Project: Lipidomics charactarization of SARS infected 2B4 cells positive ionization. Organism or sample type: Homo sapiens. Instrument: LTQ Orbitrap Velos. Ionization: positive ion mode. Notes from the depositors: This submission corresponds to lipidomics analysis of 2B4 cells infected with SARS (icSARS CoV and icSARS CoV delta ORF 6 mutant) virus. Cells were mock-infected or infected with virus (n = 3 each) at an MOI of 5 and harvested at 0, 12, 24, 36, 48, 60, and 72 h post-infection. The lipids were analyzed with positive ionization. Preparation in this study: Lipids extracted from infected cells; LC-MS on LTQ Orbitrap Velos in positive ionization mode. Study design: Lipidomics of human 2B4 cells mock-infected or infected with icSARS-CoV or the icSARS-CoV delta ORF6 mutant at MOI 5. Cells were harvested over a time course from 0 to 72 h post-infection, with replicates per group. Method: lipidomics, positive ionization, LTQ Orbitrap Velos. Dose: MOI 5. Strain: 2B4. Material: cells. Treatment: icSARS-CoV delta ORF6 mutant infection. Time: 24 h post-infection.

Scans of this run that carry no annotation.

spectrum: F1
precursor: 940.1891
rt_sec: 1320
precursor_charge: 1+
Product m/z,RA
339.9592,80
566.1397,999
566.7519,46
584.1511,119
923.1074,101
END

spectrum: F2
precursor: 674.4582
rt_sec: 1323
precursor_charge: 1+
Product m/z,RA
184.0720,999
215.0875,115
251.1264,151
267.1207,214
307.1885,120
323.1833,132
415.1728,85
433.1812,43
596.9308,75
598.9294,42
657.8959,87
END

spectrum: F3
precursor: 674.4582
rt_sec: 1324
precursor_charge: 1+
Product m/z,RA
183.9931,52
433.1146,41
489.2351,294
545.2561,999
583.3942,41
601.3179,237
639.4742,53
656.2580,149
657.3865,191
END

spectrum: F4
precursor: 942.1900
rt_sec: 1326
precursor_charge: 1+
Product m/z,RA
339.9800,80
341.9297,59
566.1415,677
567.1503,264
568.1479,999
584.1363,76
585.3176,41
586.1537,95
925.0597,187
END

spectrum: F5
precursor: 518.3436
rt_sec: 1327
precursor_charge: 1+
Product m/z,RA
217.1056,61
220.1936,67
232.0176,66
234.2469,61
237.2510,61
250.2514,149
262.2509,999
264.2625,67
280.2603,195
345.9583,62
373.0853,64
383.2877,59
435.3342,94
472.2578,170
473.1288,63
501.1404,66
END

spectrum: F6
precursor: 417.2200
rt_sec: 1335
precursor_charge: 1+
Product m/z,RA
129.0379,223
297.1235,87
311.1154,75
323.1055,45
347.1385,72
361.1255,999
361.7329,46
375.1490,60
389.2002,809
399.2315,235
417.2202,101
END

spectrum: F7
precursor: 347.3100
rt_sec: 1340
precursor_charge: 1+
Product m/z,RA
89.0380,152
133.0071,226
151.0266,999
277.1462,82
285.2244,275
291.1393,104
329.2162,159
END

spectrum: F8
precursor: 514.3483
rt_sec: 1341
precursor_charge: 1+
Product m/z,RA
227.1255,57
270.2045,204
270.2771,999
271.2805,228
288.2870,111
317.2425,61
361.2656,54
385.1968,97
399.3199,374
400.3236,128
443.3460,429
444.3482,166
467.3800,47
514.3546,92
END

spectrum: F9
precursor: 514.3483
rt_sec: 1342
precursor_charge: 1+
Product m/z,RA
270.1959,330
271.1910,85
288.2919,85
385.2242,82
399.2682,142
400.2516,46
441.2135,999
443.3223,226
444.3052,114
458.2635,74
469.2361,84
479.3063,71
495.4250,91
496.4441,260
497.2800,397
505.5053,112
END

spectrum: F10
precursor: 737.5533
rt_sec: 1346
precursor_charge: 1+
Product m/z,RA
184.0089,94
263.2148,321
291.2157,68
299.1607,64
361.2833,56
379.2425,87
397.1574,147
453.1869,192
471.1669,90
481.1859,53
495.5497,133
517.2660,79
552.5388,121
562.2496,108
570.7787,83
596.4781,105
597.5300,68
618.6973,91
636.3655,96
639.5285,451
640.6051,58
650.2456,62
667.3119,68
677.4494,233
681.3331,159
691.5405,97
693.0396,66
695.4889,82
699.5964,75
701.6630,124
702.6234,66
705.3603,59
707.5272,267
719.5555,999
720.5606,497
729.1719,75
END

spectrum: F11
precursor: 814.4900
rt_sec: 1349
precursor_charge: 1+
Product m/z,RA
549.2911,534
573.3050,80
628.5605,52
629.5553,999
699.3157,48
796.7516,138
797.4958,656
END

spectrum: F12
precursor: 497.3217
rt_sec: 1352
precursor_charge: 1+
Product m/z,RA
184.0720,145
185.0764,52
270.2757,59
281.1251,72
334.9315,40
351.2060,69
381.2139,370
385.1540,78
397.2410,96
415.3130,95
421.2744,53
441.2136,999
450.4502,44
451.2897,128
460.9449,73
461.3517,46
END

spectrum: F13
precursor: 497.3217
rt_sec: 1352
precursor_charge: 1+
Product m/z,RA
367.2290,52
381.1948,130
441.1865,999
442.1701,110
451.2914,164
461.1412,106
479.2889,515
480.3277,118
END

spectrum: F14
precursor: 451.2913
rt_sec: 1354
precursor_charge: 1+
Product m/z,RA
351.2026,94
381.1964,176
415.3180,999
433.3071,61
451.2951,138
END

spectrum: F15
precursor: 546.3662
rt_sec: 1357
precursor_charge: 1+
Product m/z,RA
177.0134,77
249.0510,174
490.2608,40
510.4384,63
511.3680,108
528.4407,409
529.3762,999
546.3582,103
END

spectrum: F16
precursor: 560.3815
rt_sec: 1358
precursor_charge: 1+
Product m/z,RA
288.2303,43
291.1295,70
299.2232,56
300.1971,40
335.2591,75
343.2565,130
397.3475,52
417.2749,215
419.4180,127
441.2299,51
445.4438,61
446.2893,87
459.3458,66
486.4696,46
487.3621,56
489.3755,109
490.4296,227
500.4483,44
501.2897,53
504.2817,120
514.5482,47
516.4980,48
524.2399,57
525.4280,168
542.3836,619
543.3408,999
544.2349,44
END

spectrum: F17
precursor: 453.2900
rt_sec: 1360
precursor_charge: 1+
Product m/z,RA
315.2269,88
316.2301,28
345.2378,43
351.2031,38
352.2066,124
353.2004,256
369.1227,42
382.2169,79
383.2110,173
397.3043,35
415.3149,613
416.3181,253
417.3206,66
423.2790,38
435.2799,28
453.2894,999
END

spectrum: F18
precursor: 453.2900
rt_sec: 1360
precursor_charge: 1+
Product m/z,RA
352.1910,89
353.1944,210
381.1918,44
382.2064,185
383.2018,372
397.2250,73
411.1674,85
415.3199,999
416.3148,404
417.3231,134
423.2775,81
434.3148,58
435.2949,193
453.2841,345
END

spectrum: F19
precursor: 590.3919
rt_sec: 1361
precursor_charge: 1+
Product m/z,RA
132.0446,492
176.9992,292
380.3169,45
381.2774,48
447.2912,41
560.3262,44
572.3510,159
573.3815,999
590.3837,111
END

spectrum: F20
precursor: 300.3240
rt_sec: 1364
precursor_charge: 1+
Product m/z,RA
226.1122,65
244.1848,999
245.1248,62
254.3048,88
258.2276,71
270.2417,41
272.3160,235
282.2159,769
283.2312,167
END

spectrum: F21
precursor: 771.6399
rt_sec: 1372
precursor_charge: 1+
Product m/z,RA
184.0346,186
194.9649,56
339.2900,55
407.2830,53
408.2747,61
433.2761,85
459.3684,50
586.5544,75
599.5709,82
617.5190,67
630.5485,160
673.6672,131
680.5363,44
710.9847,48
711.6313,60
715.5569,105
725.4429,47
727.7277,55
728.5882,48
735.0192,50
735.6500,90
736.4792,51
741.5506,51
753.5078,576
754.5528,999
755.2646,67
END

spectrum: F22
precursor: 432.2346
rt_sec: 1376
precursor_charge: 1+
Product m/z,RA
98.9837,161
143.1051,100
144.1080,55
171.1366,999
172.1401,692
173.1425,52
225.0884,55
233.1495,191
243.0968,47
245.1488,50
270.2791,69
279.1915,72
281.1515,100
288.2285,69
303.2288,47
315.2266,524
316.2293,243
317.2388,55
329.2421,175
330.2458,83
331.2238,41
344.0123,43
349.2342,76
361.0239,52
361.2681,213
362.0237,80
362.2736,47
376.2051,55
376.3375,83
385.3040,201
386.3074,81
414.0708,55
END

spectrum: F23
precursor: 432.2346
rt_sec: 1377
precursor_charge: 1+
Product m/z,RA
171.0685,474
172.0803,287
243.0959,63
281.1580,84
288.2667,67
289.1987,43
299.2388,49
300.3340,45
315.1851,146
317.2388,150
318.6584,71
320.9205,281
321.8842,47
322.9005,177
329.2368,230
330.2433,81
342.1124,69
343.0134,160
344.0911,262
345.2077,58
358.2839,54
361.2476,185
362.2425,100
372.3839,51
375.2918,104
376.1842,342
385.2899,98
386.3258,176
396.3405,56
397.3559,52
404.3246,44
413.3344,143
414.2723,677
415.2008,999
416.1821,72
423.3913,61
END

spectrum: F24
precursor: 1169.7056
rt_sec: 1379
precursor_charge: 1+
Product m/z,RA
518.5577,80
536.5359,145
698.6810,358
716.5925,69
860.6702,154
878.6553,61
1151.7423,999
END

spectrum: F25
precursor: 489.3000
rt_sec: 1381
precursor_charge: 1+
Product m/z,RA
351.2027,55
353.2006,54
377.1842,71
383.2111,41
400.9814,95
415.3144,94
418.9925,58
433.2460,61
451.2910,941
453.2887,999
END

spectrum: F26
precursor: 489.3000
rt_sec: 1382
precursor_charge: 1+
Product m/z,RA
400.9737,157
415.2054,44
433.2431,334
451.2848,961
453.2825,999
471.3065,147
472.3745,53
END

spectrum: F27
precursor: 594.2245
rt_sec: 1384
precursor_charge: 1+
Product m/z,RA
149.1312,48
184.0720,161
219.2090,63
237.2192,54
276.0408,45
340.0019,999
END

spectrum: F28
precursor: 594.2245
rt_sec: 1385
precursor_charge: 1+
Product m/z,RA
219.1792,51
237.1794,258
339.9788,999
468.0768,48
482.0306,60
496.1964,65
510.1216,68
524.1315,92
538.2096,72
558.4218,49
576.4550,102
577.3542,68
END

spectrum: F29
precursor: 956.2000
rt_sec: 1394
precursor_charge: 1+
Product m/z,RA
340.0007,65
341.9838,54
580.2059,680
581.1997,302
582.1855,999
598.1820,91
599.2880,42
600.1734,110
939.2363,172
END

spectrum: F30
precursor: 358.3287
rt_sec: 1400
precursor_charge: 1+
Product m/z,RA
87.0507,45
270.2633,32
272.2537,156
298.2699,485
301.1476,35
302.1690,170
340.2542,87
358.3256,999
END

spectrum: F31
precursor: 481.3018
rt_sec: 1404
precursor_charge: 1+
Product m/z,RA
369.1601,49
381.1827,999
425.2421,346
445.3098,211
451.2675,141
462.4726,48
463.3006,283
481.3075,564
END

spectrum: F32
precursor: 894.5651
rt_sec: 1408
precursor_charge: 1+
Product m/z,RA
543.3229,45
597.2325,60
653.2673,407
691.3883,97
709.3106,999
709.9587,45
747.4574,226
765.3602,895
803.5192,89
821.5469,66
859.5582,70
END

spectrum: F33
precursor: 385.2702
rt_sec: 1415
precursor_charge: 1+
Product m/z,RA
91.0444,180
93.0677,144
105.0458,149
107.0605,124
117.0203,141
119.0508,197
121.0770,154
129.0145,155
131.0414,268
133.0171,224
135.0420,137
145.0472,210
147.0504,174
157.0730,138
159.0698,168
161.0766,165
169.0519,136
171.0690,190
173.0723,184
175.0949,128
185.0979,170
187.0967,142
199.1035,140
201.1027,127
211.1165,124
213.1422,123
233.1352,143
293.2050,282
311.1801,228
315.1957,880
329.1657,749
341.1874,999
357.2558,163
366.3032,168
367.2484,902
385.2654,786
END

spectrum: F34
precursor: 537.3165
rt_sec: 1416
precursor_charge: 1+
Product m/z,RA
191.0587,203
209.0836,65
269.0712,999
270.0895,112
289.1417,125
439.2170,138
481.3222,41
501.4770,47
504.2219,64
518.6062,228
519.4912,337
520.2737,262
521.0376,41
END

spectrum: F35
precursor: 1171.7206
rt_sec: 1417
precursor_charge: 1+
Product m/z,RA
292.1029,62
303.3075,73
314.2447,60
387.3737,76
399.4201,49
454.0926,46
538.5695,194
556.5815,999
718.5411,333
719.4401,48
751.4428,109
871.8590,45
874.6909,62
880.7379,168
889.0682,58
895.6290,44
902.6753,47
910.6705,56
1034.6613,47
1042.3873,71
1068.0880,71
1070.6798,61
1079.2239,55
1089.6561,57
1090.5679,61
1101.6301,72
1106.7607,60
1115.5100,44
1118.5176,52
1125.9344,61
1126.8771,58
1136.7473,108
1140.7539,47
1153.2034,57
1153.9493,780
1154.9255,467
END

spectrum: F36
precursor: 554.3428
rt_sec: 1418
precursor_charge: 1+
Product m/z,RA
211.0690,44
270.2402,108
295.1491,323
304.2734,65
344.1891,124
372.2165,63
413.2301,68
498.3113,67
536.3644,169
537.3536,999
END

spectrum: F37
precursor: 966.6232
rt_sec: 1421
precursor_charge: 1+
Product m/z,RA
819.4856,273
837.4966,999
875.5470,479
893.5348,954
931.6110,241
949.6840,86
END

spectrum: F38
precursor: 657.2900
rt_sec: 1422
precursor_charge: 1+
Product m/z,RA
622.4186,101
640.1514,999
END

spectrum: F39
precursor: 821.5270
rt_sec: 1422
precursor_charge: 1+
Product m/z,RA
95.0851,78
129.0543,50
184.0721,453
185.0754,50
213.1623,52
219.1725,125
221.1155,73
269.2261,60
293.2242,142
311.2344,197
339.2869,999
367.2571,53
385.2719,237
483.2526,43
END

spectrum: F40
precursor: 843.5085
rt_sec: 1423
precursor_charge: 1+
Product m/z,RA
120.9652,483
184.0719,343
195.0014,125
283.0167,42
339.2867,876
361.2678,92
385.2704,585
407.2521,850
425.2616,57
459.2443,488
487.2176,111
505.2285,999
END
